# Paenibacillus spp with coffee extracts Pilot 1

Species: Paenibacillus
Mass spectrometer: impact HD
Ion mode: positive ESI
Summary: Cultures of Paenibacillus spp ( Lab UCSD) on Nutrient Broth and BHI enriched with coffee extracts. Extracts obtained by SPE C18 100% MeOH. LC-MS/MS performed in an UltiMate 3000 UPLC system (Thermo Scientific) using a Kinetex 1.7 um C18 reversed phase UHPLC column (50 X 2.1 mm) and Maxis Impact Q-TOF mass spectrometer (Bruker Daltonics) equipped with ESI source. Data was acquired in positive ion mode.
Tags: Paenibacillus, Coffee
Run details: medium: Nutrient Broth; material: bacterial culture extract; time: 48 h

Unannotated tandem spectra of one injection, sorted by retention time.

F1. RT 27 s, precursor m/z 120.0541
65.0046 5
77.0066 37
78.0121 5
91.0238 59
92.0270 4
93.0399 5
95.0189 12
96.0216 3
102.0175 11
103.0255 100
104.0271 10
105.0155 11
117.0314 3
118.0379 11
120.0549 14

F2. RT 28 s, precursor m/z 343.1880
70.0318 29
72.0476 8
84.0496 5
86.0654 5
110.0436 11
112.0595 2
120.0545 3
127.0610 57
128.0639 4
129.0767 11
141.0777 4
155.0590 45
156.0609 4
157.0746 4
173.0706 2
175.0974 3
187.0881 100
188.0909 9
226.1027 3
227.0862 6
244.1138 24
245.1159 2

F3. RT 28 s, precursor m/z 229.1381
69.0363 10
70.0317 70
71.0359 3
72.0474 6
84.0494 10
86.0655 100
87.0689 4
98.0303 2
110.0437 6
116.0433 3
120.0540 4
129.0764 4
130.0609 2
156.0536 2
183.1282 2

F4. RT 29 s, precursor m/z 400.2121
70.0317 36
127.0610 73
128.0640 7
129.0766 8
141.0782 48
142.0813 5
147.0530 11
155.0589 100
156.0615 10
157.0746 10
169.0759 48
169.1124 11
170.0787 5
198.1052 13
226.1020 39
227.1052 5
244.1139 88
245.1169 12
254.1352 12
297.1796 6
301.1387 33
302.1416 6

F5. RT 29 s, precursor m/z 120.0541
65.0062 5
77.0060 19
78.0079 5
81.0007 5
91.0240 73
92.0244 7
95.0196 20
102.0164 16
103.0256 100
104.0277 16
118.0378 19
120.0551 8

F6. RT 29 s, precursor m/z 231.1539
69.0366 9
70.0317 88
71.0353 3
72.0474 6
84.0497 6
84.9972 5
86.0656 100
87.0693 3
91.0241 2
103.0254 2
110.0434 12
116.0439 4
120.0547 5
156.0536 3
229.1379 3

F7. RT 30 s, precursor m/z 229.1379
69.0363 6
70.0317 100
71.0349 4
72.0477 14
84.0129 5
84.0494 10
84.9976 3
86.0654 59
110.0433 7
116.0433 7
120.0546 4
129.0773 4
156.0536 2
181.0772 2
183.0925 3
183.1273 2
229.1368 4

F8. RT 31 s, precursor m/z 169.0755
68.0162 3
70.0318 100
71.0348 5
72.0111 28
84.0491 3
92.0288 3
96.0514 24
98.0305 25
103.0251 8
104.0292 14
113.0800 3
120.0533 3
121.0569 14
124.0496 9
125.0818 3
134.0350 22
135.0376 3
141.0781 11
152.0476 9
154.0507 6
167.0588 6
169.0753 52

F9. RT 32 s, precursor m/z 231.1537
69.0360 6
70.0317 100
71.0356 4
72.0476 98
73.0511 3
84.0494 12
84.9976 5
86.0656 88
87.0685 4
91.0242 3
103.0253 3
110.0434 23
116.0438 19
120.0544 11
129.0768 5
130.0398 4
130.0601 4
132.0561 2
132.0766 7
156.0542 7
159.0672 3
229.1377 3

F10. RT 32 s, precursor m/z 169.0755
70.0315 100
71.0354 3
72.0114 23
84.0504 3
96.0510 27
97.0539 2
98.0306 31
103.0249 5
104.0291 11
106.0373 2
113.0788 3
120.0532 4
121.0571 12
124.0498 7
134.0350 34
135.0386 3
141.0780 13
152.0480 10
153.0456 2
154.0514 7
167.0605 7
169.0753 58

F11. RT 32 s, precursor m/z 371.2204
70.0314 25
84.0129 20
84.0496 55
86.0654 61
110.0434 45
120.0545 9
127.0608 32
129.0405 40
129.0768 55
130.0243 11
130.0609 79
147.0892 50
155.0589 24
169.1119 11
173.0708 21
175.0976 8
197.1095 100
198.1125 12
203.0842 19
215.1217 9
260.1099 8
371.2201 45

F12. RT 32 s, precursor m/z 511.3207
70.0318 13
84.0497 7
86.0657 5
110.0434 9
120.0543 5
127.0610 46
129.0766 25
130.0612 8
136.0511 8
147.0895 24
155.0589 73
156.0605 9
171.0553 5
175.0977 6
226.1379 14
240.1543 6
244.1145 4
244.1501 100
245.1529 16
250.1411 4
268.1515 4
511.3191 18

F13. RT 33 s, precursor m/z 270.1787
70.0317 2
85.0085 2
86.0657 6
98.0309 34
99.0351 2
110.0330 5
113.0802 9
138.1034 15
141.0782 15
155.0591 2
165.1172 3
166.1013 18
183.1293 84
184.1326 9
211.1265 100
212.1296 10
253.1512 4
270.1789 13

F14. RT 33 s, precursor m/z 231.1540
69.0362 2
70.0319 25
72.0476 48
84.0502 11
86.0655 100
87.0689 4
103.0263 2
110.0436 16
116.0437 21
118.0597 3
120.0538 6
129.0771 4
130.0403 5
132.0556 4
132.0759 5
156.0537 4

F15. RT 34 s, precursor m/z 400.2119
70.0318 33
72.0478 6
84.0492 8
86.0654 12
110.0434 24
127.0610 100
128.0640 8
129.0768 52
136.0514 12
141.0781 16
155.0589 94
156.0596 12
157.0746 15
167.0609 7
169.0761 14
169.1123 19
175.0956 7
187.0881 77
188.0907 9
226.1022 15
244.1136 42
382.2007 7

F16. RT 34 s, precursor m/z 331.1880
70.0319 10
72.0476 41
84.0496 7
86.0655 35
110.0436 7
112.0592 3
116.0438 5
120.0542 6
127.0609 4
129.0768 100
130.0783 7
143.0943 4
155.0591 3
157.0749 15
158.0713 4
171.1280 3
175.0915 22
183.1294 4
199.1617 3
217.1009 6
231.1532 4
288.1905 4

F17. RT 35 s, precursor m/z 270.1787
70.0319 3
85.0086 3
86.0656 7
98.0308 37
99.0348 2
110.0328 7
112.0593 2
113.0800 10
138.1033 17
139.1068 2
141.0782 18
155.0589 3
165.1174 3
166.1012 19
182.1450 3
183.1293 90
184.1324 9
210.1424 2
211.1264 100
212.1296 10
253.1511 4
270.1786 12

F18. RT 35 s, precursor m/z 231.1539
69.0358 2
70.0319 24
72.0477 27
84.0495 13
86.0655 100
87.0691 4
93.0153 2
103.0261 4
107.0212 6
110.0433 18
116.0435 31
118.0606 3
120.0544 8
129.0767 6
130.0395 4
132.0558 4
132.0759 2
136.0514 3
156.0545 7
159.0691 3
170.0384 3
175.0969 3

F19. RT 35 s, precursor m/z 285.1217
81.0134 3
82.0211 8
83.0289 7
84.0500 3
93.0149 6
95.0306 4
103.0258 4
110.0436 100
111.0464 5
120.0544 40
121.0577 3
130.0400 5
136.0374 5
137.0397 3
166.0395 8
195.0725 3
212.1005 38
213.1035 4
224.1011 3
257.1252 10
268.0944 6
285.1218 21

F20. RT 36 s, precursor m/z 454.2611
70.0318 23
84.0493 12
110.0436 7
120.0546 7
127.0610 40
129.0768 71
141.0782 11
155.0590 61
156.0594 7
157.0750 10
169.0760 15
169.1120 10
189.0676 8
215.1218 100
216.1248 15
226.1020 21
240.1185 16
244.1141 33
254.1350 10
301.1394 17
337.1774 6
454.2604 10

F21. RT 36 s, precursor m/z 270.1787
70.0317 4
84.0496 4
85.0088 2
86.0656 6
98.0308 32
110.0337 6
112.0594 2
113.0802 10
120.0544 3
129.0767 3
138.1033 15
141.0783 16
155.0586 2
165.1170 3
166.1010 16
182.1452 2
183.1294 85
184.1328 8
211.1265 100
212.1295 9
253.1518 4
270.1786 12

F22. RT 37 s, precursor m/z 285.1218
70.0316 3
81.0133 3
82.0210 8
83.0290 8
84.0496 5
93.0147 6
95.0310 3
103.0255 4
110.0435 100
111.0465 6
120.0543 43
121.0578 3
129.0767 3
130.0402 5
136.0373 5
143.0938 3
166.0394 8
212.1007 35
213.1040 3
257.1248 9
268.0948 6
285.1215 19

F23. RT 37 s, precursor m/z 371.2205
70.0320 12
84.0134 20
84.0496 69
86.0657 58
110.0438 21
120.0547 9
127.0613 16
129.0406 13
129.0769 66
130.0610 99
131.0642 9
141.0416 12
147.0893 69
148.0923 6
155.0587 13
169.1121 10
197.1097 100
198.1128 15
203.0848 15
260.1828 12
270.1683 6
371.2204 64

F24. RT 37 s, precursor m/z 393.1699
84.0497 3
86.0292 33
120.0544 64
121.0578 6
129.0769 4
171.0557 3
177.0819 24
178.0846 3
189.0675 100
190.0705 10

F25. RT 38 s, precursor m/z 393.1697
70.0317 3
84.0494 3
86.0291 37
110.0436 2
120.0543 69
121.0576 7
129.0770 5
136.0515 2
171.0554 2
177.0816 23
178.0849 3
189.0674 100
190.0706 9

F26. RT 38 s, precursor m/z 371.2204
70.0316 20
84.0130 21
84.0495 72
86.0292 8
86.0655 60
110.0434 29
120.0545 15
127.0610 19
129.0404 12
129.0767 72
130.0610 100
131.0639 9
141.0415 11
141.0781 8
147.0895 66
155.0590 16
169.1120 18
197.1094 97
198.1127 14
203.0847 12
260.1820 13
371.2202 59

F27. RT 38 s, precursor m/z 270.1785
70.0315 6
84.0494 8
86.0655 9
98.0308 29
110.0411 8
112.0593 3
113.0800 10
120.0545 5
129.0770 7
138.1032 13
141.0784 16
155.0588 2
165.1171 3
166.1011 15
175.0982 3
183.1292 82
184.1322 8
210.1424 3
211.1264 100
212.1295 9
253.1513 5
270.1787 14

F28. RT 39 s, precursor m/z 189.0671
89.0079 2
91.0239 27
92.0277 3
103.0255 2
115.0272 50
116.0320 13
117.0312 24
118.0384 100
119.0415 14
127.0287 3
128.0255 3
141.0332 2
142.0412 29
143.0488 81
144.0550 33
145.0600 4
146.0363 28
147.0394 5
155.0375 3
170.0386 10
171.0421 2

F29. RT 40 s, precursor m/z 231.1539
70.0317 13
72.0476 100
73.0509 3
84.0497 6
86.0654 26
110.0434 5
116.0435 16
120.0547 4
129.0763 3
132.0770 6

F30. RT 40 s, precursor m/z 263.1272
69.0359 5
70.0316 100
71.0351 4
84.0124 2
84.0493 10
86.0655 56
87.0691 2
91.0241 3
103.0252 4
104.0237 4
110.0436 11
112.0593 3
120.0542 30
121.0578 2
122.0453 2
129.0769 5
133.0069 7
150.0355 4
156.0531 3
166.0650 4
263.1268 3
